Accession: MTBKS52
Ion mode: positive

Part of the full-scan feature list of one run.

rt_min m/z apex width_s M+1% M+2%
1.42 150.060 1.2e2 3 - -
1.45 309.096 2.7e2 6 - -
1.46 308.087 1.5e3 4 - -
1.47 461.977 1.1e2 4 - -
1.48 227.019 2.7e2 4 - -
1.48 169.015 2.2e2 3 - -
1.49 449.974 1.5e2 4 - -
1.50 438.988 2.6e2 4 - -
1.51 437.978 3.6e2 3 - -
1.51 129.020 2.4e2 3 - -
1.51 139.008 1.5e2 4 - -
1.51 215.017 1.9e2 4 - -
1.66 123.047 2.2e2 8 - -
1.67 165.056 2.9e2 7 - -
1.71 158.966 9.1e1 9 - -
1.76 141.963 1.1e2 14 - -
1.82 158.966 1.1e2 8 - -
1.83 332.136 3.2e2 3 - -
1.88 165.056 2.9e2 3 - -
1.88 613.163 8.5e1 3 - -
1.89 307.081 3.2e2 4 - -
1.89 101.026 2.0e2 3 - -
1.93 158.964 1.0e2 4 - -
1.96 132.102 4.8e2 3 - -
2.10 141.961 9.0e1 16 - -
2.23 158.967 1.3e2 13 - -
2.55 166.084 8.0e2 3 - -
2.55 120.081 3.4e2 4 - -
2.55 167.093 1.3e2 3 - -
2.65 422.163 1.4e2 2 - -
2.71 220.120 2.2e2 3 - -
2.93 319.138 2.7e2 2 - -
3.14 448.199 4.6e2 4 - -
3.15 158.965 1.7e2 61 - -
3.19 188.072 3.4e2 3 - -
3.19 205.100 3.2e2 3 - -
3.35 757.227 9.0e1 3 - -
3.42 324.082 9.4e1 4 - -
3.59 603.129 2.1e2 4 - -
3.60 581.148 4.6e3 4 32 -
3.67 467.124 1.6e2 2 - -
3.81 406.168 2.0e2 10 - -
3.85 408.182 2.2e2 4 - -
3.86 613.139 1.3e2 3 - -
3.86 581.149 5.0e3 7 30 8
3.86 603.138 2.8e2 7 - -
3.89 565.152 5.0e3 3 - -
3.89 566.163 1.6e3 4 - -
3.89 567.157 4.0e2 4 - -
3.89 587.144 2.3e2 4 - -
3.92 612.169 3.5e3 3 25 7
3.92 1221.296 2.1e2 3 - -
3.92 1243.292 1.3e2 2 - -
3.94 633.151 3.5e2 5 - -
3.99 595.178 1.9e2 3 - -
4.07 565.153 4.1e3 3 29 7
4.09 340.078 6.9e2 4 - -
4.12 449.106 2.5e3 4 - -
4.13 450.115 6.7e2 3 26 -
4.13 451.104 1.3e2 5 - -
4.16 565.145 6.3e3 2 - -
4.16 566.161 2.1e3 5 27 5
4.16 587.145 4.0e2 3 - -
4.24 235.173 1.4e3 2 - -
4.28 563.209 9.6e1 4 - -
4.29 596.173 4.4e3 4 26 6
4.29 648.083 3.5e2 4 - -
4.29 1211.305 3.0e2 2 - -
4.29 649.090 2.7e2 3 29 -
4.29 1243.231 2.7e2 4 - -
4.30 617.151 5.0e2 5 - -
4.34 481.228 1.2e2 3 - -
4.35 158.965 2.0e2 50 - -
4.38 395.092 9.5e1 4 - -
4.39 565.164 2.7e2 3 - -
4.40 757.203 4.1e3 4 40 11
4.41 482.243 3.7e2 3 - -
4.42 626.185 4.2e3 3 25 -
4.42 787.217 3.7e3 3 37 11
4.42 681.131 9.9e1 4 - -
4.43 647.164 4.8e2 4 - -
4.43 678.094 2.5e2 4 - -
4.43 1271.304 1.3e2 3 - -
4.45 480.228 5.1e2 2 - -
4.53 595.172 2.1e2 6 - -
4.53 684.145 1.3e2 3 - -
4.55 130.969 8.9e1 6 - -
4.63 347.172 2.3e2 3 - -
4.64 339.073 3.2e2 3 - -
4.68 147.049 1.5e2 2 - -
4.74 449.111 4.2e2 2 - -
4.85 147.048 9.1e1 3 - -
4.85 855.142 8.9e1 5 - -
4.85 801.234 6.4e3 3 35 11
4.86 741.209 4.7e3 3 36 11
4.87 493.138 1.1e3 3 26 6
4.87 331.084 4.5e2 3 - -
4.88 771.208 1.1e4 2 - -
4.88 772.222 3.8e3 4 26 -
4.88 793.195 3.2e2 4 - -
